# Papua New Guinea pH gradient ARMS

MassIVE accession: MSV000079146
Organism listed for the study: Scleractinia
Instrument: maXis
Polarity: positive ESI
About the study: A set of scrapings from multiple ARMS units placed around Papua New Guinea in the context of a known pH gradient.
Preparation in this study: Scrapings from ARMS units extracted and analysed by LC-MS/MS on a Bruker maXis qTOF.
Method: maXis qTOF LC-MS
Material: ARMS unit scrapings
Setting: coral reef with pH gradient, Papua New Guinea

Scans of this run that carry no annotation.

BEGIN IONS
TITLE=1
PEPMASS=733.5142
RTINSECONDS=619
733.5214 9
665.3128 9
634.8688 6
623.9147 5
566.9194 6
499.8872 6
498.8995 7
465.3537 10
464.3577 34
463.3530 100
432.3190 6
430.9169 10
420.8863 8
362.9171 11
310.9254 6
286.1906 6
265.9617 10
243.9405 5
226.9518 34
192.1051 5
158.9635 7
90.9805 6
END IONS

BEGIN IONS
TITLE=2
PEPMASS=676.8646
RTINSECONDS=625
674.5166 21
634.8835 18
570.9540 18
540.8928 17
472.8992 24
469.9105 20
447.9002 18
430.9034 18
404.9127 100
401.9377 28
393.2983 21
379.9166 19
376.2398 19
362.9225 29
336.9774 18
336.9245 72
335.0658 18
310.9130 23
291.1203 19
243.9435 17
226.9494 62
200.9503 70
END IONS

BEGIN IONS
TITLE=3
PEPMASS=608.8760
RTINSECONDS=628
582.9117 15
515.9005 15
505.0014 15
498.8913 15
452.8948 18
448.8886 16
437.2099 16
430.9225 20
404.9094 38
378.9059 18
362.9236 26
336.9281 100
302.2206 27
270.9763 27
268.9573 15
265.9618 58
243.9301 16
226.9507 34
222.1191 17
200.9534 37
164.9193 73
158.9655 18
END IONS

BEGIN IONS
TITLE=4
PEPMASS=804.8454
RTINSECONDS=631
735.8347 11
735.4946 13
702.8462 14
670.3281 14
668.9427 12
650.8454 16
634.8695 16
566.8907 27
532.9028 12
530.8787 13
498.9110 15
430.9119 12
429.1364 11
395.2239 14
362.9286 30
353.1550 12
294.9382 19
265.9639 11
254.9511 12
226.9493 100
160.9682 14
158.9641 22
END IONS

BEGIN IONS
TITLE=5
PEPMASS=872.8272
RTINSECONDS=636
852.5283 15
838.8243 15
745.8497 15
736.7958 16
702.8582 15
647.8883 18
634.8693 14
583.9006 14
566.8932 31
523.3392 16
499.9058 15
498.8989 27
472.9006 15
430.9195 37
399.8185 16
393.3007 16
364.9465 21
362.9290 66
227.9601 16
226.9499 100
158.9609 16
135.0502 20
END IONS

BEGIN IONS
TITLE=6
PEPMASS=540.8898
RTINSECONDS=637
539.3461 14
502.4956 17
478.3356 11
472.4300 12
325.2058 12
287.9445 13
282.2956 11
270.9755 10
265.9571 19
242.9231 10
242.0020 12
239.9784 10
232.9186 10
226.9493 32
207.1347 10
204.0528 12
201.9581 10
200.9521 100
197.9737 14
158.9654 33
129.9829 11
90.9788 15
END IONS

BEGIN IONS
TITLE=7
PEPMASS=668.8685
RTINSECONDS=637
666.6177 14
634.8782 29
568.8885 28
566.8965 19
504.8839 16
499.9082 15
498.9026 20
466.9652 16
462.8715 15
432.9208 16
430.9145 36
401.2484 14
396.8791 14
394.9645 14
394.8896 15
362.9269 47
349.2040 16
309.1316 17
295.1176 14
226.9523 100
158.9641 18
123.9422 14
END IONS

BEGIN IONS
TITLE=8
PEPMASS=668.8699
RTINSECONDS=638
667.3521 16
666.4375 12
634.8759 25
620.0390 12
566.8937 32
528.9081 16
498.8997 29
462.8755 15
430.9123 39
362.9258 12
354.9070 22
311.9285 15
304.2644 11
299.2034 16
296.9426 15
294.9375 21
287.1277 12
266.9609 12
242.9223 11
227.9489 13
226.9493 100
158.9626 47
END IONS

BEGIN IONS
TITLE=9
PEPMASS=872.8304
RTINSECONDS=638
807.5573 11
770.8116 15
702.8727 20
667.8203 10
634.8909 16
605.9149 18
601.5021 11
600.8406 12
596.0139 12
566.8889 21
563.4236 13
556.8671 13
514.8960 13
490.8561 12
463.8780 12
430.9072 12
393.2868 13
362.9260 22
344.2430 10
265.9701 10
226.9500 100
200.9573 13
END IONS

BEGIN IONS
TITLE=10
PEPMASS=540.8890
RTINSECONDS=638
538.3879 11
502.4941 15
407.2582 10
339.1882 10
337.0218 10
323.1560 10
265.9632 12
255.9336 15
251.1297 14
236.9910 10
227.9548 13
226.9521 24
202.9540 13
201.9573 10
200.9514 100
198.9648 15
197.9789 25
159.9722 12
158.9641 12
135.0038 41
129.9861 28
128.9502 12
END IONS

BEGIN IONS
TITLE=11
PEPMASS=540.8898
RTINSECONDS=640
539.3778 10
502.5122 14
378.9128 8
371.2741 10
323.1782 10
320.3295 8
311.1284 11
266.9583 11
265.9609 11
249.1064 9
230.9369 8
226.9520 21
218.1270 11
201.9606 11
200.9514 100
200.8619 9
159.9637 10
158.9596 30
150.1308 11
135.0019 13
130.9856 13
129.9854 15
END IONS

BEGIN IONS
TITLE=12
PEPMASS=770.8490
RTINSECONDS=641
767.5983 6
745.1548 6
701.4158 5
679.5104 5
634.8911 4
566.8862 17
540.3761 5
498.9722 5
498.9169 7
430.9128 55
420.8979 6
378.9131 4
363.9229 4
362.9256 54
336.9200 5
294.9373 20
242.9288 5
227.9536 5
226.9507 100
158.9634 11
150.1233 5
135.0041 5
END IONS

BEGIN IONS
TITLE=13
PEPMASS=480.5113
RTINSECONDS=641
480.5147 100
478.3665 14
352.1198 6
351.1458 9
343.2177 12
327.2302 14
310.0758 12
307.2298 13
289.9000 14
284.2956 10
259.0797 7
256.2620 6
255.1927 13
254.7541 7
239.1746 5
236.9760 13
226.9558 7
191.1111 19
166.1706 17
129.9921 11
128.9527 5
123.0423 14
END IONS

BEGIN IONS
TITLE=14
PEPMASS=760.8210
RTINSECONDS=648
692.4356 25
688.8843 15
613.0069 17
494.5681 19
491.4115 17
430.9054 16
425.1171 16
420.8912 30
418.8988 21
402.9360 16
401.9498 15
352.8951 45
336.9319 18
281.9276 18
265.9601 44
251.0255 21
226.9493 100
216.9273 32
200.9487 16
175.9589 19
158.9653 33
106.9542 15
END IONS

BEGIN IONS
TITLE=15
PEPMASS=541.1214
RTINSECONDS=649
541.1234 100
538.4229 11
472.0821 30
470.3972 11
434.2659 12
405.2952 11
270.9778 18
268.9309 13
265.9691 12
243.9461 9
236.1361 11
230.9295 14
226.9480 40
200.9530 81
197.9688 14
159.0341 15
158.9612 13
135.0034 11
134.0178 10
130.9871 14
129.9892 11
126.8903 12
END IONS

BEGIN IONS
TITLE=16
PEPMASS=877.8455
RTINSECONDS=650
875.6039 25
786.8150 15
608.8954 14
603.3441 26
573.1473 15
563.8847 16
540.8807 14
514.8851 17
500.9054 15
472.9037 26
469.9188 33
447.8936 14
430.9107 31
404.9133 20
401.9330 28
362.9172 14
266.9632 15
265.9581 21
226.9513 100
200.9510 27
158.9621 28
144.0503 18
END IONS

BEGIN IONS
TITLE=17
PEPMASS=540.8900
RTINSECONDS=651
539.3588 20
537.3430 14
535.8124 17
532.3170 18
434.8094 26
373.0957 20
301.1471 14
281.2989 21
270.9761 20
268.9799 21
265.9589 20
251.1288 16
230.9325 15
226.9505 53
200.9510 100
175.0330 16
171.0564 16
158.9624 32
135.0450 15
129.9869 54
106.9498 20
90.9756 21
END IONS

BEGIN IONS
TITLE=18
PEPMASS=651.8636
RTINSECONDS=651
649.5483 11
649.4351 14
648.4187 11
634.8773 11
382.1996 12
362.9296 13
352.9065 12
333.9514 17
329.2438 11
327.2282 11
313.9201 12
295.1541 12
294.9353 12
266.9647 11
265.9594 20
264.2259 11
243.9410 17
242.9282 15
227.9531 11
226.9492 100
200.9521 11
158.9644 30
END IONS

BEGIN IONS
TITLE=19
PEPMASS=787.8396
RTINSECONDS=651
744.6244 20
718.4921 22
652.5087 18
605.4210 20
540.8783 19
515.8895 28
498.9006 19
469.9269 18
463.3622 18
447.9031 26
446.8983 27
430.9128 34
401.9208 19
393.3015 21
378.9044 30
362.9211 73
336.9298 20
293.1522 19
265.9616 30
243.9368 17
226.9488 100
158.9666 40
END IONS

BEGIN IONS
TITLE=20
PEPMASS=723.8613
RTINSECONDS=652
721.5874 14
721.4766 15
689.9098 16
686.4536 17
685.4249 19
655.4636 17
650.8453 13
472.9063 17
469.9264 16
454.9421 15
454.1614 14
447.9145 26
446.3027 14
430.9220 15
401.9266 15
362.9285 19
297.9040 19
294.9393 34
226.9499 100
158.9671 24
139.9154 15
137.0955 13
END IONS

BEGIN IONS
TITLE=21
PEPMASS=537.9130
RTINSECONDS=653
536.3356 17
535.3207 17
402.2379 16
347.9458 16
338.1228 18
336.9153 13
329.2489 17
310.8507 17
301.1761 17
298.9044 14
265.9616 24
243.9418 15
242.9443 17
230.9427 22
226.9509 14
223.0481 22
201.0563 13
200.9529 100
164.9159 16
158.9671 16
129.9899 38
106.9503 14
END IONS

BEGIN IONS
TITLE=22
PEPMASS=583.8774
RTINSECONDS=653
581.3550 14
448.0619 20
430.9193 14
396.8961 15
366.2253 16
341.2038 15
315.1357 14
311.1421 16
310.9279 14
266.9580 18
265.9704 24
255.9339 14
243.9406 19
242.9249 16
238.1078 15
229.1888 14
227.9616 18
226.9519 100
200.9632 17
158.9626 28
128.9527 17
107.9652 15
END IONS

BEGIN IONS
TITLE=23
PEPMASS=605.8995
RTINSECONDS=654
603.4310 18
603.3899 20
511.4085 17
503.4109 23
451.2408 16
430.9162 21
378.9101 21
348.2511 17
336.9318 20
331.1194 21
294.9306 20
268.9361 17
265.9612 40
242.9262 17
239.9637 19
226.9504 100
221.9680 16
200.9542 62
200.9186 19
197.9729 18
158.9658 40
129.9858 57
END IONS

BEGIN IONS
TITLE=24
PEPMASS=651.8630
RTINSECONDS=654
650.3038 13
649.4160 12
648.4240 22
631.5916 11
421.8958 13
404.9194 13
379.9219 12
371.2645 13
317.2173 12
311.0066 30
265.9695 19
243.9467 27
242.9256 32
227.9486 15
226.9501 100
216.9297 12
200.9609 12
197.9815 13
158.9646 15
129.9901 12
107.9717 15
106.9444 13
END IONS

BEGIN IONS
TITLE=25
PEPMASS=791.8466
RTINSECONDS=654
788.5243 16
744.8233 17
660.2482 18
651.8632 16
610.9271 18
608.8860 19
566.8860 23
469.9189 20
447.8987 20
446.9558 29
430.9148 29
420.8948 15
363.9408 16
362.9499 17
362.9187 28
294.9398 49
265.9682 17
227.9583 17
226.9538 100
200.9496 27
159.9652 20
158.9681 17
END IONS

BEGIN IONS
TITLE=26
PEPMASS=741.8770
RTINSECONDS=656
583.8718 17
514.8918 16
499.8959 21
491.9373 19
475.9577 19
448.2049 16
447.9268 16
404.9113 36
401.9367 20
381.2990 18
379.2267 22
362.9229 32
352.8893 16
336.9307 52
313.1954 16
273.1685 17
268.9734 23
265.9643 52
242.9245 16
226.9508 100
200.9529 67
158.9645 16
END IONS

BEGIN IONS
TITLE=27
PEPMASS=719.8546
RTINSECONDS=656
605.9110 21
548.4461 17
540.8917 23
534.3690 23
460.8726 18
430.9121 21
404.9071 15
394.8924 20
379.9153 15
363.9245 17
309.9845 16
301.2105 16
265.9669 30
258.8969 22
243.9397 22
242.9250 25
234.9245 16
227.9523 29
226.9507 100
189.0831 16
158.9630 28
107.9672 15
END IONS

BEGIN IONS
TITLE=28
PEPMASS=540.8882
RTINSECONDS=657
538.5344 10
537.5557 10
523.1192 9
407.1448 9
336.9224 14
330.8458 13
265.9618 17
243.9411 19
233.0881 9
226.9501 40
226.9039 10
203.2400 8
201.9907 14
201.9653 8
200.9503 100
198.9756 10
198.9475 10
160.9727 12
158.9610 16
132.9879 11
132.9626 13
129.9882 23
END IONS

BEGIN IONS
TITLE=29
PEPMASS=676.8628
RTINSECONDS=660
651.8907 12
540.8892 17
498.8958 13
473.9232 13
472.9030 43
447.9063 12
446.8951 13
430.9204 19
414.2642 16
406.9730 12
404.9156 44
402.9380 14
401.9329 15
362.9204 27
336.9253 100
270.9773 14
265.9656 36
226.9503 77
200.9533 15
159.9677 12
158.9655 13
129.9828 13
END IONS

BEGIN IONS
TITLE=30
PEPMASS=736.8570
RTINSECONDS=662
734.4950 16
702.8716 23
702.8476 18
699.1603 13
635.8875 16
634.8705 19
583.8904 13
566.8917 19
554.9148 12
545.1785 12
498.9108 34
496.5691 13
472.9011 14
464.3704 12
430.9152 69
369.2051 12
363.9355 22
362.9286 49
355.0755 12
289.2526 13
226.9501 100
158.9617 16
END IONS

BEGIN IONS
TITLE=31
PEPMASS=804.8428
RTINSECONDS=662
770.8480 12
702.8538 14
693.7769 9
634.8681 14
605.9124 9
584.9151 10
583.4961 10
566.8942 8
554.9148 9
531.8824 9
498.8951 17
465.2117 10
462.9052 8
430.9144 25
404.9139 11
357.2276 10
310.9098 10
294.9418 10
242.9252 10
228.9685 9
226.9497 100
158.9627 21
END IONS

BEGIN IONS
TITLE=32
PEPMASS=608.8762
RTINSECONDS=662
606.3877 16
576.8856 15
515.8761 17
498.8912 18
469.9239 15
430.9201 34
404.9123 27
381.2869 14
378.8956 15
366.0875 17
362.9290 14
337.9283 16
336.9262 100
311.9283 19
270.9756 28
266.9575 17
265.9611 35
243.9409 19
226.9503 98
200.9529 64
152.0926 16
129.9873 17
END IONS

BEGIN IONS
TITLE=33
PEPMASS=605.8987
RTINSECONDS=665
604.3741 12
602.5115 14
541.4431 12
535.3568 11
430.9282 12
401.9405 19
391.2437 14
379.9076 12
336.9276 29
331.2396 15
294.9380 10
265.9630 40
249.1482 12
227.9607 12
226.9561 28
216.9184 14
200.9516 100
197.9767 13
176.0075 14
158.9620 22
129.9899 13
107.9657 13
END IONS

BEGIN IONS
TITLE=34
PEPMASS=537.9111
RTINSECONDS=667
535.3295 21
477.3537 15
366.9271 12
325.1636 11
323.1463 11
301.1249 13
298.9325 11
268.9522 16
266.9715 13
265.9607 15
263.1579 16
230.9250 11
226.9510 41
221.9709 14
218.9598 14
200.9529 100
197.9735 14
159.9677 12
158.9633 27
140.9675 13
129.9868 42
128.9506 13
END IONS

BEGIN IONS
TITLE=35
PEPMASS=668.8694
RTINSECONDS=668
634.9033 16
634.8669 12
599.2968 10
566.8943 14
540.8833 10
498.9022 18
432.9280 11
430.9167 32
365.1889 10
363.9309 10
362.9250 45
351.2453 10
336.9274 10
326.9048 14
305.1254 11
298.0164 10
294.9346 17
226.9940 11
226.9505 100
186.1930 16
158.9618 17
108.9493 12
END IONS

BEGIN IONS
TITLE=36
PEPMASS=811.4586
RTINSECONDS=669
811.4557 100
809.6689 45
720.8582 26
540.8789 35
487.2198 28
479.3488 27
472.9187 38
469.9271 49
414.7701 25
404.9147 46
401.9496 46
362.9258 51
336.9256 80
327.1279 28
265.9624 62
243.9371 25
226.9508 83
197.8824 26
158.9606 39
150.1258 56
135.1054 30
135.0036 25
END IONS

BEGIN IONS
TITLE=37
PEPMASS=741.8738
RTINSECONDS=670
739.4522 13
738.5532 13
722.5209 14
636.8555 13
566.9020 23
502.8769 13
430.9154 24
404.9177 15
401.9450 19
362.9260 20
336.9269 54
333.9446 14
329.2334 15
297.1787 13
296.1640 14
268.9541 18
268.9313 15
265.9611 100
226.9503 74
200.9492 35
194.0489 14
158.9647 32
END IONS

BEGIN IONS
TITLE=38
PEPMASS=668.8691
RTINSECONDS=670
666.4733 16
666.2626 11
665.4256 10
648.1107 12
634.8848 16
566.8940 19
533.2191 10
498.8984 23
431.9214 10
430.9139 41
394.9820 11
371.0814 13
365.0108 11
364.9338 11
362.9287 73
338.9279 10
311.3031 12
228.9566 11
227.9591 12
226.9508 100
159.9651 13
158.9626 52
END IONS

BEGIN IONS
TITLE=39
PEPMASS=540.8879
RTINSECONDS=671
538.4432 14
538.3277 14
409.1037 10
374.9363 16
359.1751 14
336.9370 16
282.2720 16
266.9641 11
265.9618 26
265.2726 14
242.9315 13
231.1450 11
226.9484 22
201.9516 11
200.9525 100
198.9508 16
197.9794 11
182.0428 13
158.9632 37
134.9992 14
130.9944 12
129.9861 30
END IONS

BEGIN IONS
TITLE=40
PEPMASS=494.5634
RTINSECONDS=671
494.5630 100
492.3033 9
434.1968 13
411.3247 12
410.2719 12
404.3636 13
390.1831 18
366.2781 11
357.1450 13
353.0983 9
343.1512 10
327.2401 13
304.2262 13
289.1545 12
242.2805 13
230.0603 16
226.9509 24
208.8825 16
207.0973 10
202.9880 13
159.9671 17
158.9629 25
END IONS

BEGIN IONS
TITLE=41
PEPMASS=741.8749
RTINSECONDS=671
676.4261 15
515.8943 19
498.8780 13
469.9241 20
430.9128 24
404.9135 15
401.9381 27
362.9257 28
336.9267 52
333.9396 13
332.9131 17
268.9318 14
265.9638 66
239.1281 12
227.9639 27
226.9505 100
201.9629 13
200.9518 56
197.9723 13
195.0041 15
158.9653 40
129.9919 13
END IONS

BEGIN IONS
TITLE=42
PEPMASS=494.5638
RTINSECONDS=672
494.5656 100
486.1320 4
439.2765 10
381.3027 7
357.1402 6
328.2238 7
327.2294 7
315.8847 6
249.1593 6
242.2837 8
235.1349 9
226.9481 11
221.0727 7
218.9125 7
216.9260 6
209.0610 4
201.0843 7
200.9601 9
158.9624 23
156.9485 5
151.0340 5
90.9806 8
END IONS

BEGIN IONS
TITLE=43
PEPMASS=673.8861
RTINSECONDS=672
671.4954 19
509.1723 19
495.8601 18
459.4224 20
437.2045 18
404.9188 30
401.9333 24
372.2629 19
362.9315 43
337.1607 17
336.9286 63
333.9598 21
315.1600 18
301.2207 18
268.9395 26
267.0520 20
265.9616 69
248.2397 20
242.9272 24
226.9515 86
200.9514 100
158.9745 18
END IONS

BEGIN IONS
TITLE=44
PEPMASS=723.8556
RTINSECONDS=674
685.4374 22
676.8520 19
603.2091 15
566.9041 18
498.8954 18
472.8921 20
447.9007 17
436.8401 12
430.9093 15
427.1527 12
420.8908 14
401.9334 13
366.1691 12
362.9191 27
354.8971 12
333.9574 13
323.1429 12
265.9622 15
228.9605 18
226.9517 100
200.9496 13
158.9625 12
END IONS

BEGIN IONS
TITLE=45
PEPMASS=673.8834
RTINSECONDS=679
671.8065 16
648.4602 16
607.3929 19
539.4503 17
523.0702 19
508.9610 17
490.9265 17
479.0449 19
456.9088 20
410.3605 21
401.9659 22
379.9219 18
371.2693 20
362.9212 39
347.2625 23
336.9271 32
265.9607 100
242.9197 18
226.9506 79
200.9504 90
158.9647 36
124.0485 16
END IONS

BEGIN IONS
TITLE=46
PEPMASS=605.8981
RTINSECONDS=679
602.4931 19
436.8923 14
430.9070 13
402.0816 13
378.9008 26
366.9009 14
336.9142 13
307.9587 12
298.9142 24
266.9677 16
265.9608 62
255.2749 12
243.9437 17
230.9393 13
226.9518 45
211.0858 14
200.9521 100
197.9743 33
191.1025 12
158.9655 23
146.0304 16
129.9861 29
END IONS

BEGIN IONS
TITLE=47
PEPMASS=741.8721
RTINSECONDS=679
647.7155 15
472.9143 35
430.9100 21
404.9149 40
402.9321 16
401.9322 28
367.2499 14
336.9284 50
334.9460 15
307.9517 22
295.9453 20
268.9640 16
267.9687 21
265.9612 48
264.9324 18
243.9406 23
242.9187 15
226.9501 100
200.9508 48
197.9723 15
158.9617 33
156.9883 18
END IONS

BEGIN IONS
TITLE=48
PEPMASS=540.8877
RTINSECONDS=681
539.2923 12
538.5762 11
481.3032 19
393.0851 12
336.9306 12
265.9613 17
253.0884 13
247.9132 11
246.9928 13
246.0335 17
244.9515 15
230.9268 12
226.9484 30
216.0208 15
200.9504 100
198.9729 14
197.9723 14
194.1432 15
158.9664 13
134.9990 18
132.9902 20
129.9893 15
END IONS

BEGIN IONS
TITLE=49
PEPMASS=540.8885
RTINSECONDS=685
538.4252 11
390.8560 11
379.9052 12
336.9343 27
310.9348 11
301.1345 13
283.0585 10
275.0004 16
273.1784 11
265.9641 10
251.8873 11
227.9431 9
226.9507 9
202.0451 10
201.9556 13
201.0054 10
200.9526 100
197.9753 9
158.9626 27
135.0010 23
129.9907 13
90.9769 11
END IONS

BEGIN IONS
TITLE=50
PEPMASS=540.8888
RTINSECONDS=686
539.3619 16
538.3594 15
349.2677 12
347.1731 17
336.9153 14
335.1788 15
303.2096 15
268.9412 14
265.9601 59
243.9404 17
226.9536 44
200.9518 100
198.9674 20
197.9749 31
172.9621 14
160.9652 13
158.9666 13
136.0021 14
135.0037 13
133.9836 13
129.9869 16
106.9541 21
END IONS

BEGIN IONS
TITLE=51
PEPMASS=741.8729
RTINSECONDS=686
583.8856 13
573.1627 16
540.8950 14
515.8937 15
443.5100 14
439.1577 13
404.9140 32
401.9293 42
363.2824 17
362.9176 28
336.9257 89
310.9341 14
294.9372 39
268.9608 13
265.9623 40
265.1394 15
236.9814 13
227.9486 14
226.9509 100
218.9175 18
200.9497 39
158.9607 15
END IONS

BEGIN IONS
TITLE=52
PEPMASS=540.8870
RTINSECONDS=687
538.3375 12
471.2629 17
417.2310 15
404.9124 14
398.8800 13
376.2175 11
365.1176 13
337.0659 14
298.9042 17
297.1143 16
271.0740 12
265.9670 15
242.9348 15
240.7930 11
226.9505 28
217.1108 14
200.9520 100
159.9673 11
158.9640 25
135.0016 30
129.9867 29
87.1013 15
END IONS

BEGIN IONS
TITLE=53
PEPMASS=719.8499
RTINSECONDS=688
608.8605 15
472.9072 15
466.2560 16
465.2123 16
446.8893 21
430.9108 25
411.0708 20
380.9338 14
378.8998 16
362.9279 47
352.9042 17
333.9564 17
311.9288 14
294.9450 19
270.9789 27
265.9702 16
244.9459 17
243.9372 46
242.9269 22
226.9516 100
179.0773 16
158.9663 52
END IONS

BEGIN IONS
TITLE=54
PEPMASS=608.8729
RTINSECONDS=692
583.9443 15
515.8906 24
447.8976 28
406.9656 14
406.9094 14
404.9202 15
378.9285 17
364.9315 17
339.0383 16
336.9312 100
333.9856 14
311.9254 16
294.9379 23
270.9758 16
268.9419 18
265.9610 31
242.9287 14
226.9500 38
200.9515 57
158.9582 19
157.1182 15
130.9878 14
END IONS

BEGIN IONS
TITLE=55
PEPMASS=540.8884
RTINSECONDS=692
538.3654 11
403.2004 10
381.3109 11
366.9073 16
342.8638 13
336.9272 25
283.3098 9
265.9574 24
249.1030 10
243.9410 23
239.9627 9
235.1474 11
228.9569 11
226.9513 55
200.9528 100
197.9735 24
183.8304 18
158.9598 25
132.9906 17
129.9859 45
123.0422 13
121.0613 9
END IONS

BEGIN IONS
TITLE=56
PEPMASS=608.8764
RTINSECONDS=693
594.4107 17
510.9649 19
472.9053 29
404.9596 18
404.9160 37
401.9381 22
378.8965 17
363.9333 17
362.9299 16
337.9426 26
336.9257 97
312.9306 16
277.1360 17
270.9798 18
265.9626 38
242.9250 19
227.9490 17
226.9821 35
226.9505 59
200.9528 100
158.9660 29
132.9880 16
END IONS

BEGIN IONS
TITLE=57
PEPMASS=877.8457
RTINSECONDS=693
736.8749 16
651.8658 16
641.1521 15
608.9056 16
603.0934 20
566.8765 23
540.8973 16
499.9270 14
472.9059 36
470.9189 21
469.9240 18
430.9084 51
404.9194 22
404.7954 20
362.9295 29
336.9248 19
333.9484 14
325.0724 15
265.9643 18
242.9281 21
226.9537 100
158.9617 42
END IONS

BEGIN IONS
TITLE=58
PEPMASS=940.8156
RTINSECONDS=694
937.9774 15
906.8399 17
846.6126 15
804.8237 13
770.8185 19
733.8497 13
703.8585 15
702.8751 22
635.8939 16
634.8805 20
566.8955 27
498.8926 21
472.9092 14
431.0062 13
430.9183 33
362.9270 15
310.9176 13
294.9608 13
226.9978 14
226.9507 100
158.9722 15
156.9886 16
END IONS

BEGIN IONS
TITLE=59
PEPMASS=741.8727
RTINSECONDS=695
739.7162 18
540.9131 13
470.8962 13
469.9199 13
447.9003 13
446.8792 21
430.9329 15
420.8940 14
404.9126 34
401.9433 30
390.8879 15
362.9218 37
357.1682 14
336.9280 23
294.9391 29
265.9632 46
263.1704 14
244.9462 14
226.9509 100
200.9488 16
158.9631 35
129.9876 29
END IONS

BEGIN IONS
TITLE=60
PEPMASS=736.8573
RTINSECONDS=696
721.8669 13
703.8491 19
702.8666 28
634.9368 15
634.8770 17
566.8923 40
502.9063 15
498.9040 39
479.3517 13
469.9474 13
465.2228 19
455.4229 16
430.9108 64
404.9215 13
362.9288 77
354.9082 15
333.1504 16
265.9680 13
227.9587 21
226.9512 100
159.9601 14
158.9648 19
END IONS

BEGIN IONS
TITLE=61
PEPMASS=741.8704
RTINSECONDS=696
738.5779 18
624.8668 19
605.9050 18
583.9023 18
511.9102 19
432.9262 20
415.2872 17
405.1017 16
404.9140 34
383.2807 17
381.3117 17
378.9011 30
370.1211 16
364.9209 22
362.9296 46
336.9292 65
333.9384 19
307.1536 17
265.9604 100
226.9509 95
200.9544 26
129.9878 18
END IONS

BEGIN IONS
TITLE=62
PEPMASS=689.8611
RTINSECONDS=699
687.5000 29
686.4498 14
673.8945 32
605.9147 16
472.8932 16
469.9241 22
430.9261 55
420.8909 23
404.8998 14
403.0494 17
378.9099 19
366.9042 18
362.9288 32
336.9292 16
294.9373 18
226.9536 100
216.9251 15
200.9529 17
197.9719 19
181.1156 17
158.9648 45
129.9855 33
END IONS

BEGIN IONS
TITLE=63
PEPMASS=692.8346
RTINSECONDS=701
689.4427 14
660.8545 15
570.8922 25
540.8752 17
430.9059 28
420.8846 37
410.8568 14
410.2882 16
404.9134 16
366.9070 16
352.9012 16
349.1976 17
276.9874 19
270.1310 17
250.1656 17
227.9610 18
226.9502 97
226.2036 14
218.9149 24
216.9204 100
200.9490 16
158.9670 16
END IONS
